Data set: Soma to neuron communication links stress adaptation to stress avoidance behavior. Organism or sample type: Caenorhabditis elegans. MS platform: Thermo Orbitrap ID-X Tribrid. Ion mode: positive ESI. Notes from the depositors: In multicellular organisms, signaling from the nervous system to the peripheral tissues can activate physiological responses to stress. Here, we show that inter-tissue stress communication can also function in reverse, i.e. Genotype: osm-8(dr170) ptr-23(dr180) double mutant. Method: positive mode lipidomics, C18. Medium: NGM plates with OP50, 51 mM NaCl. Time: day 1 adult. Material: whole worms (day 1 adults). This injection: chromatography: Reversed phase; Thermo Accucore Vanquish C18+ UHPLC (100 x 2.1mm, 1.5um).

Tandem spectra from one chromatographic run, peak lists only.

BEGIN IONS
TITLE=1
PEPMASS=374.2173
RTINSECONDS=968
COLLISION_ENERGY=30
59.0602 610
74.0967 748
88.1121 999
149.0174 404
303.3388 472
END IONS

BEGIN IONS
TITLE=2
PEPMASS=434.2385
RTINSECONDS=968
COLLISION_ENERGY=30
68.4571 419
88.1122 999
170.4210 386
END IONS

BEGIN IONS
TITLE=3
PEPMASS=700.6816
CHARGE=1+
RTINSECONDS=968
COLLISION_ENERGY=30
77.2060 833
174.2428 999
190.5133 905
END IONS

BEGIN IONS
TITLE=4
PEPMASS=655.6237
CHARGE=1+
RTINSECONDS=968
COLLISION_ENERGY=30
83.5912 908
94.7225 993
102.4331 878
182.2330 999
387.6173 951
END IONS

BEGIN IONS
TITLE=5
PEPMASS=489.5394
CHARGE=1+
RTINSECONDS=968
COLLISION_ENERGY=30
59.0605 455
65.0377 452
69.0703 680
83.0856 571
88.1121 999
97.1006 468
168.8587 421
197.0821 496
410.3234 501
END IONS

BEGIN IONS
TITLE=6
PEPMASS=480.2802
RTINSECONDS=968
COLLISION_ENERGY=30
71.7905 641
78.9550 581
79.6897 710
88.1118 999
119.2165 561
201.3335 623
219.6210 581
299.3212 544
324.4554 701
END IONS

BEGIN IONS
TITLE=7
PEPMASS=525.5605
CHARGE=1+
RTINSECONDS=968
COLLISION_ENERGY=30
89.0593 863
133.0859 999
327.2011 337
494.3730 151
END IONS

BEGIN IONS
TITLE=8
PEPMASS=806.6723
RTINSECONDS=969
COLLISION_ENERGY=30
86.0966 34
124.9999 22
184.0732 999
185.0766 317
186.0776 195
END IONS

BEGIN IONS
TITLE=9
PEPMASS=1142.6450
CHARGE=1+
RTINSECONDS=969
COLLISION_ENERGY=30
119.0852 999
184.0747 90
280.3398 88
475.1834 127
613.3084 254
616.7368 87
695.3898 260
734.9080 107
1066.0918 111
END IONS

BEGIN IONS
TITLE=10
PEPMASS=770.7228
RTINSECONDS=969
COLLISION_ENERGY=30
85.0285 24
95.0859 22
97.1010 26
102.1276 105
123.1175 21
184.0739 40
238.2528 178
239.2559 148
240.2596 49
250.2529 999
251.2564 858
251.2902 34
252.2598 232
253.2708 26
268.2647 71
269.2671 59
270.2704 29
356.3505 25
357.3573 37
577.5754 28
578.5790 56
588.5706 28
589.5786 130
590.5798 304
591.5901 45
592.5946 129
608.5856 48
END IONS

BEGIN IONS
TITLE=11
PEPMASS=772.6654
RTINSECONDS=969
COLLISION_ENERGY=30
86.0962 29
184.0732 999
631.5670 53
END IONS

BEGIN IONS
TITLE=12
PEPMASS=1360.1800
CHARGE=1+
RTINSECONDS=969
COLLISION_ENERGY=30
489.5471 254
691.5877 816
692.5945 999
1135.6501 240
END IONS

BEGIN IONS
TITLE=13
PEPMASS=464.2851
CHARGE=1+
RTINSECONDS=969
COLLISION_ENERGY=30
59.0061 412
74.0963 999
251.9324 424
252.8134 417
261.7362 551
END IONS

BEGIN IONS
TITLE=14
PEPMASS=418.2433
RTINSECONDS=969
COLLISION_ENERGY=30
53.3078 490
53.8702 491
61.7699 581
88.1120 999
170.1567 483
END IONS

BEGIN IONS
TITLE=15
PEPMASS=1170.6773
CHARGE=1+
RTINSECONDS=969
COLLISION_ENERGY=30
133.0649 999
324.9411 379
353.1033 399
415.2180 343
427.2524 360
444.7122 377
475.1798 712
531.2291 696
549.9005 426
604.6633 374
613.3049 990
695.3846 973
793.3646 395
END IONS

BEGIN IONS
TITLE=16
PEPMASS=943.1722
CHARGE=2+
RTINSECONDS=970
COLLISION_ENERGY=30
184.1696 410
368.3518 888
714.8540 360
943.1727 999
END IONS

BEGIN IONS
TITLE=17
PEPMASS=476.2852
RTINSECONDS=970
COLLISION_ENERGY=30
59.0602 716
88.1121 999
102.1281 562
123.0799 471
208.9546 445
END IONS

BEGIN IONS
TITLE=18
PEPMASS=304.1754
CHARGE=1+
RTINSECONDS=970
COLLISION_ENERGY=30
69.6962 814
87.7221 925
155.3036 941
283.9696 999
END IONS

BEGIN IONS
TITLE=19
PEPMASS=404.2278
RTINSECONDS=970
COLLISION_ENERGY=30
63.9564 388
88.1116 999
115.0003 428
246.2789 429
399.4875 431
END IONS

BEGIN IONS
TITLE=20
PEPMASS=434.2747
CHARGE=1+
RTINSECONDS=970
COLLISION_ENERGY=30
65.0768 407
74.0964 432
88.1122 999
91.9187 398
137.9776 416
298.9119 372
350.6870 397
END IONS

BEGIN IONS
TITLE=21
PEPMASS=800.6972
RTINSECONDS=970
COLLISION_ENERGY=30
170.0577 123
184.0734 999
193.7819 68
264.9153 56
268.9404 59
359.9076 53
400.4339 57
631.5668 592
END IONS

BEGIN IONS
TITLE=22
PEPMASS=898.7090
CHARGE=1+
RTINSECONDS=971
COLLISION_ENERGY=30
98.4768 723
113.5675 665
164.1787 815
184.0732 915
189.6122 999
END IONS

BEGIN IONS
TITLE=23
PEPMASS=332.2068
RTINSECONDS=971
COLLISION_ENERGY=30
88.1123 999
148.0976 755
310.0816 863
319.2277 791
END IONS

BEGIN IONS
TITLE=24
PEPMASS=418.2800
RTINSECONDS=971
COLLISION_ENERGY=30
88.1119 999
90.6365 403
339.8935 422
393.2467 365
END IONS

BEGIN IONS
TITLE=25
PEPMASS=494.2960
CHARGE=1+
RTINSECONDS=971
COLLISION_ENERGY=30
59.0602 999
60.5673 668
68.1907 670
76.5070 628
78.2238 662
85.3564 650
101.7902 640
160.0642 604
164.8176 650
290.5178 672
END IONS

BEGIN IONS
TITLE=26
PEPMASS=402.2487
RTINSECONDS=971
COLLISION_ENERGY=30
71.2993 362
74.3819 411
81.5805 316
88.1120 999
102.1278 655
105.0878 357
264.4088 318
END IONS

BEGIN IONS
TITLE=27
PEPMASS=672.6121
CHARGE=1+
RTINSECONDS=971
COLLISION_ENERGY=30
75.1048 307
89.0597 989
133.0859 999
241.1190 279
439.8782 300
END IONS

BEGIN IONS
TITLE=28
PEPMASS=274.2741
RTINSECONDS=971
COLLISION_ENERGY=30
73.0813 106
122.9669 105
239.1281 160
274.2741 999
END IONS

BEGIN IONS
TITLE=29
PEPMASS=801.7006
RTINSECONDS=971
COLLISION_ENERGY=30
86.0964 29
184.0733 999
632.5695 22
END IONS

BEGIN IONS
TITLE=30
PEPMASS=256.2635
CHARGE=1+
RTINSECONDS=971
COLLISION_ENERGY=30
63.9784 127
102.9657 165
243.8525 142
256.2630 999
END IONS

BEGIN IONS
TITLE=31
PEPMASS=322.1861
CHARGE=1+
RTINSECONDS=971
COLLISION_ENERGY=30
61.8818 879
65.3464 768
65.8509 738
82.5048 758
90.2527 731
98.9263 815
137.1952 754
157.5887 999
END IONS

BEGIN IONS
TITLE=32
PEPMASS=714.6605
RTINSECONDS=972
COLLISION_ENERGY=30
113.0597 999
135.1184 303
184.0729 346
250.2532 618
336.2428 321
395.3136 353
637.2511 287
END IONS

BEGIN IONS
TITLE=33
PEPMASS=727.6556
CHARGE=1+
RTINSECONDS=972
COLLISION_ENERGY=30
99.7334 929
106.0439 989
187.2558 983
201.9448 940
235.6377 999
END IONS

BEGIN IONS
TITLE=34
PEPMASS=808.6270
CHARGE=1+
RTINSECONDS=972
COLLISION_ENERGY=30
184.0733 89
411.2360 14
625.3163 13
643.9405 15
808.6268 999
END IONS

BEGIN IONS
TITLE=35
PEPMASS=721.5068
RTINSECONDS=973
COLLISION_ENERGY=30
98.8595 492
162.9243 537
164.0758 520
579.5656 999
580.5717 888
END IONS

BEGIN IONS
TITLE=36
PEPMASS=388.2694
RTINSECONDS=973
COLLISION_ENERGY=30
74.1487 182
88.1117 999
90.6510 145
141.8597 171
144.5614 179
200.2837 167
262.0164 206
END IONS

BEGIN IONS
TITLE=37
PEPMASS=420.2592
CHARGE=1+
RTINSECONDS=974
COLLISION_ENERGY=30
58.6135 694
59.0602 999
59.4296 700
59.4717 670
62.3285 701
88.1124 983
99.0441 678
129.8071 601
150.5161 718
END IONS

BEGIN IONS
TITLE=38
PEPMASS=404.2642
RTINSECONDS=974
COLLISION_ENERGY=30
74.0966 275
88.1119 999
107.0295 234
148.9997 219
END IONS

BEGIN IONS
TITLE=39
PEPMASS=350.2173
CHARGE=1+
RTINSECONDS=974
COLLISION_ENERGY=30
53.0919 938
70.7894 812
84.2419 999
88.1133 961
94.1507 808
101.0597 894
106.5332 823
END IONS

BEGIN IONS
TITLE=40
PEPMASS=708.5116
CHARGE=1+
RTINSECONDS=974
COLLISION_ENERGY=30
141.9847 66
275.8591 77
439.2056 106
495.2662 999
496.2672 79
551.3292 957
607.3912 816
663.4526 322
END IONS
